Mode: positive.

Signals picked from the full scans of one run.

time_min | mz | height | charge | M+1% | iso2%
11.32 | 527.246 | 4.3e1 | 1 | 43 | -
11.32 | 275.199 | 2.4e1 | - | - | -
11.32 | 508.265 | 2.1e1 | - | - | -
11.32 | 293.216 | 2.0e1 | - | - | -
11.32 | 141.989 | 1.2e1 | - | - | -
11.33 | 259.208 | 3.6e1 | - | - | -
11.33 | 158.003 | 1.4e1 | - | - | -
11.33 | 501.273 | 1.0e1 | - | - | -
11.33 | 536.216 | 1.0e1 | - | - | -
11.33 | 565.184 | 8.1e0 | - | - | -
11.34 | 984.553 | 3.0e1 | - | - | -
11.34 | 560.367 | 2.9e1 | - | - | -
11.34 | 113.016 | 1.7e1 | - | - | -
11.35 | 139.991 | 3.2e1 | - | - | -
11.35 | 1056.582 | 1.6e1 | - | - | -
11.35 | 1057.566 | 1.3e1 | - | - | -
11.35 | 956.579 | 1.0e1 | - | - | -
11.36 | 111.518 | 1.8e1 | - | - | -
11.36 | 282.098 | 8.1e0 | - | - | -
11.37 | 635.210 | 6.1e1 | - | - | -
11.37 | 632.199 | 4.7e1 | - | - | -
11.38 | 452.244 | 5.6e1 | - | - | -
11.38 | 186.965 | 3.2e1 | - | - | -
11.40 | 488.248 | 4.3e1 | - | - | -
11.40 | 128.949 | 2.4e1 | - | - | -
11.41 | 336.266 | 5.4e1 | - | - | -
11.41 | 288.134 | 9.8e0 | - | - | -
11.42 | 636.214 | 2.4e1 | - | - | -
11.42 | 143.964 | 2.2e1 | - | - | -
11.42 | 412.214 | 5.1e1 | - | - | -
11.42 | 240.104 | 1.5e1 | - | - | -
11.42 | 502.314 | 9.1e0 | - | - | -
11.43 | 982.552 | 2.1e1 | - | - | -
11.43 | 576.241 | 1.2e1 | - | - | -
11.43 | 1151.525 | 1.0e1 | - | - | -
11.43 | 243.886 | 9.1e0 | - | - | -
11.44 | 596.312 | 2.9e1 | - | - | -
11.44 | 545.793 | 2.2e1 | - | - | -
11.45 | 505.263 | 4.0e1 | - | - | -
11.45 | 1051.625 | 3.4e1 | - | - | -
11.45 | 130.968 | 2.1e1 | - | - | -
11.45 | 544.281 | 1.9e1 | - | - | -
11.46 | 992.606 | 3.2e1 | - | - | -
11.46 | 287.629 | 2.8e1 | - | - | -
11.46 | 548.305 | 2.6e1 | - | - | -
11.46 | 287.125 | 2.4e1 | - | - | -
11.46 | 571.233 | 1.8e1 | - | - | -
11.46 | 403.155 | 7.1e0 | - | - | -
11.47 | 113.965 | 3.6e1 | - | - | -
11.47 | 115.966 | 1.9e1 | - | - | -
11.47 | 440.278 | 1.0e1 | - | - | -
11.47 | 243.212 | 2.1e1 | - | - | -
11.47 | 1078.523 | 8.6e0 | - | - | -
11.48 | 544.790 | 1.8e1 | - | - | -
11.48 | 159.966 | 1.4e1 | - | - | -
11.48 | 500.285 | 1.2e1 | - | - | -
11.49 | 561.380 | 3.5e1 | - | - | -
11.49 | 521.882 | 1.3e1 | - | - | -
11.51 | 482.336 | 2.5e1 | - | - | -
11.51 | 184.984 | 2.2e1 | - | - | -
11.51 | 558.163 | 1.8e1 | - | - | -
11.51 | 575.250 | 1.2e1 | - | - | -
11.52 | 497.318 | 5.5e1 | - | - | -
11.53 | 355.283 | 2.5e1 | - | - | -
11.53 | 993.584 | 1.3e1 | - | - | -
11.53 | 1083.515 | 1.0e1 | - | - | -
11.53 | 186.966 | 2.8e1 | - | - | -
11.53 | 539.293 | 2.4e1 | - | - | -
11.54 | 497.310 | 4.5e1 | - | - | -
11.54 | 413.216 | 1.3e1 | - | - | -
11.54 | 101.070 | 1.0e1 | - | - | -
11.54 | 492.313 | 1.0e1 | - | - | -
11.54 | 117.960 | 9.1e0 | - | - | -
11.55 | 507.272 | 3.4e1 | - | - | -
11.56 | 542.311 | 2.7e1 | - | - | -
11.56 | 637.199 | 2.4e1 | - | - | -
11.56 | 406.193 | 1.6e1 | - | - | -
11.56 | 241.889 | 1.5e1 | - | - | -
11.57 | 286.122 | 1.1e1 | - | - | -
11.58 | 287.633 | 2.3e1 | - | - | -
11.58 | 560.173 | 1.5e1 | - | - | -
11.58 | 467.123 | 1.0e1 | - | - | -
11.58 | 534.336 | 1.0e1 | - | - | -
11.58 | 955.578 | 9.1e0 | - | - | -
11.58 | 524.758 | 8.5e0 | - | - | -
11.59 | 287.124 | 1.4e1 | - | - | -
11.59 | 576.251 | 1.1e1 | - | - | -
11.59 | 112.959 | 9.1e0 | - | - | -
11.60 | 143.962 | 2.6e1 | - | - | -
11.60 | 529.251 | 1.7e1 | - | - | -
11.60 | 598.297 | 1.7e1 | - | - | -
11.60 | 471.244 | 1.6e1 | - | - | -
11.60 | 653.231 | 1.3e1 | - | - | -
11.61 | 488.247 | 4.8e1 | - | - | -
11.61 | 982.578 | 1.8e1 | - | - | -
11.61 | 101.075 | 1.1e1 | - | - | -
11.62 | 480.307 | 4.8e1 | - | - | -
11.62 | 505.264 | 3.6e1 | - | - | -
11.62 | 287.629 | 1.9e1 | - | - | -
11.63 | 634.197 | 1.1e1 | - | - | -
11.63 | 223.990 | 1.0e1 | - | - | -
11.64 | 184.985 | 2.9e1 | - | - | -
11.64 | 524.289 | 2.4e1 | - | - | -
11.64 | 130.968 | 2.1e1 | - | - | -
11.64 | 141.000 | 1.7e1 | - | - | -
11.64 | 139.992 | 3.9e1 | - | - | -
11.65 | 633.197 | 2.3e1 | - | - | -
11.65 | 515.315 | 1.2e1 | - | - | -
11.66 | 336.265 | 4.8e1 | - | - | -
11.67 | 112.518 | 1.7e1 | - | - | -
11.68 | 336.257 | 4.3e1 | - | - | -
11.68 | 533.342 | 2.1e1 | - | - | -
11.68 | 117.961 | 1.1e1 | - | - | -
11.69 | 471.247 | 5.0e1 | - | - | -
11.69 | 143.958 | 2.3e1 | - | - | -
11.70 | 497.332 | 5.3e1 | - | - | -
11.70 | 452.245 | 3.6e1 | - | - | -
11.70 | 111.983 | 1.6e1 | - | - | -
11.70 | 434.242 | 1.0e1 | - | - | -
11.70 | 574.254 | 1.0e1 | - | - | -
11.71 | 523.291 | 5.6e1 | - | - | -
11.71 | 538.307 | 3.0e1 | - | - | -
11.72 | 507.277 | 6.2e1 | - | - | -
11.72 | 636.213 | 1.0e1 | - | - | -
11.73 | 139.989 | 3.3e1 | - | - | -
11.73 | 598.287 | 1.1e1 | - | - | -
11.73 | 313.263 | 8.1e0 | - | - | -
11.74 | 523.280 | 5.4e1 | - | - | -
11.74 | 632.186 | 1.7e1 | - | - | -
11.74 | 269.178 | 1.0e1 | - | - | -
11.74 | 416.243 | 9.1e0 | - | - | -
11.75 | 507.271 | 5.4e1 | - | - | -
11.75 | 546.362 | 2.8e1 | - | - | -
11.75 | 101.070 | 1.5e1 | - | - | -
11.75 | 153.979 | 8.5e0 | - | - | -
11.75 | 141.963 | 4.2e1 | - | - | -
11.75 | 434.248 | 2.2e1 | - | - | -
11.76 | 140.999 | 2.0e1 | - | - | -
11.76 | 568.239 | 1.9e1 | - | - | -
11.76 | 112.958 | 1.4e1 | - | - | -
11.78 | 142.992 | 1.2e1 | - | - | -
11.79 | 486.158 | 9.1e0 | - | - | -
11.79 | 140.961 | 7.3e0 | - | - | -
11.80 | 336.263 | 3.9e1 | - | - | -
11.80 | 538.318 | 2.2e1 | - | - | -
11.80 | 660.497 | 9.1e0 | - | - | -
11.80 | 503.342 | 1.0e1 | - | - | -
11.81 | 415.225 | 2.8e1 | - | - | -
11.82 | 572.445 | 3.5e1 | - | - | -
11.82 | 498.380 | 2.3e1 | - | - | -
11.82 | 158.008 | 1.2e1 | - | - | -
11.83 | 143.960 | 2.6e1 | - | - | -
11.84 | 100.509 | 3.5e1 | - | - | -
11.84 | 111.521 | 2.6e1 | - | - | -
11.84 | 465.261 | 1.1e1 | - | - | -
11.86 | 533.378 | 2.8e1 | - | - | -
11.86 | 416.222 | 9.1e0 | - | - | -
11.87 | 529.417 | 2.8e1 | - | - | -
11.88 | 141.965 | 3.9e1 | - | - | -
11.88 | 128.954 | 2.7e1 | - | - | -
11.88 | 616.451 | 2.0e1 | - | - | -
11.88 | 573.441 | 1.7e1 | - | - | -
11.88 | 101.007 | 1.2e1 | - | - | -
11.89 | 356.149 | 1.0e1 | - | - | -
11.89 | 471.154 | 9.0e0 | - | - | -
11.89 | 617.464 | 8.1e0 | - | - | -
11.90 | 113.015 | 2.0e1 | - | - | -
11.90 | 142.990 | 1.7e1 | - | - | -
11.91 | 182.976 | 2.5e1 | - | - | -
11.91 | 511.385 | 2.1e1 | - | - | -
11.91 | 159.966 | 1.6e1 | - | - | -
11.91 | 469.389 | 1.5e1 | - | - | -
11.91 | 556.452 | 1.1e1 | - | - | -
11.91 | 498.405 | 4.7e1 | - | - | -
11.91 | 113.965 | 4.3e1 | - | - | -
11.91 | 467.362 | 2.9e1 | - | - | -
11.91 | 145.954 | 1.8e1 | - | - | -
11.91 | 434.223 | 1.7e1 | - | - | -
11.91 | 499.401 | 9.6e0 | - | - | -
11.92 | 291.255 | 6.1e1 | - | - | -
11.92 | 111.519 | 2.8e1 | - | - | -
11.92 | 619.270 | 1.1e1 | - | - | -
11.93 | 313.244 | 5.5e1 | - | - | -
11.93 | 512.401 | 2.2e1 | - | - | -
11.93 | 117.961 | 1.6e1 | - | - | -
11.94 | 468.390 | 5.5e1 | - | - | -
11.94 | 352.313 | 2.9e1 | - | - | -
11.94 | 280.230 | 1.6e1 | - | - | -
11.94 | 158.002 | 1.4e1 | - | - | -
11.94 | 140.956 | 1.1e1 | - | - | -
11.96 | 423.330 | 5.0e1 | - | - | -
11.96 | 402.288 | 3.7e1 | - | - | -
11.96 | 507.275 | 3.7e1 | - | - | -
11.96 | 381.338 | 3.5e1 | - | - | -
11.96 | 597.298 | 5.2e1 | 1 | 33 | -
11.96 | 112.518 | 2.3e1 | - | - | -
11.96 | 115.965 | 2.0e1 | - | - | -
11.96 | 100.011 | 1.5e1 | - | - | -
11.97 | 139.990 | 4.2e1 | - | - | -
11.97 | 111.521 | 3.1e1 | - | - | -
